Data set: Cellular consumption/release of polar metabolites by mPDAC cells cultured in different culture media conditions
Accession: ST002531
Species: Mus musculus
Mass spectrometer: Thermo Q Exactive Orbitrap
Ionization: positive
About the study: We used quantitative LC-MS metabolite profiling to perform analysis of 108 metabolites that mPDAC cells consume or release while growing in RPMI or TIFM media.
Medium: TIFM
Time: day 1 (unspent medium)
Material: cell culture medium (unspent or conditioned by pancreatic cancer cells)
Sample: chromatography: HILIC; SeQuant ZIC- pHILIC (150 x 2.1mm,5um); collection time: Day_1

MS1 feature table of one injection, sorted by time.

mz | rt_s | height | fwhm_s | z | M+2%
173.137 | 352 | 1.4e5 | 37 | - | -
94.785 | 352 | 1.4e5 | 30 | - | -
237.907 | 352 | 1.3e5 | 30 | - | -
85.205 | 352 | 1.3e5 | 7 | - | -
74.242 | 352 | 1.1e5 | 11 | - | -
74.235 | 352 | 1.1e5 | 8 | - | -
119.963 | 352 | 1.1e5 | 34 | - | -
152.048 | 353 | 3.5e5 | 186 | - | -
274.082 | 353 | 3.3e5 | 15 | - | -
160.062 | 353 | 2.4e5 | 8 | - | -
245.196 | 353 | 1.6e5 | 23 | - | -
375.178 | 353 | 1.5e5 | 19 | - | -
162.562 | 353 | 1.5e5 | 12 | - | -
86.032 | 353 | 1.1e5 | 14 | - | -
300.084 | 354 | 8.1e5 | 14 | - | -
159.500 | 354 | 5.0e5 | 18 | - | -
131.163 | 354 | 4.1e5 | 21 | - | -
183.090 | 354 | 3.3e5 | 10 | - | -
159.441 | 354 | 2.4e5 | 13 | - | -
200.165 | 354 | 1.9e5 | 25 | - | -
184.731 | 354 | 1.8e5 | 19 | - | -
86.420 | 354 | 1.7e5 | 20 | - | -
149.337 | 354 | 1.5e5 | 21 | - | -
97.533 | 354 | 1.5e5 | 29 | - | -
320.608 | 354 | 1.3e5 | 14 | - | -
74.852 | 354 | 1.2e5 | 11 | - | -
181.010 | 355 | 5.3e5 | 13 | - | -
637.996 | 355 | 4.0e5 | 14 | - | -
311.041 | 355 | 2.7e5 | 18 | - | -
224.115 | 355 | 1.7e5 | 10 | - | -
384.586 | 355 | 1.7e5 | 25 | - | -
74.249 | 355 | 1.6e5 | 14 | - | -
360.173 | 355 | 1.5e5 | 15 | - | -
173.115 | 355 | 1.5e5 | 11 | - | -
90.043 | 355 | 1.5e5 | 13 | - | -
98.953 | 355 | 1.4e5 | 13 | - | -
109.254 | 355 | 1.3e5 | 13 | - | -
79.115 | 355 | 1.3e5 | 28 | - | -
87.603 | 355 | 1.2e5 | 13 | - | -
103.912 | 355 | 1.2e5 | 15 | - | -
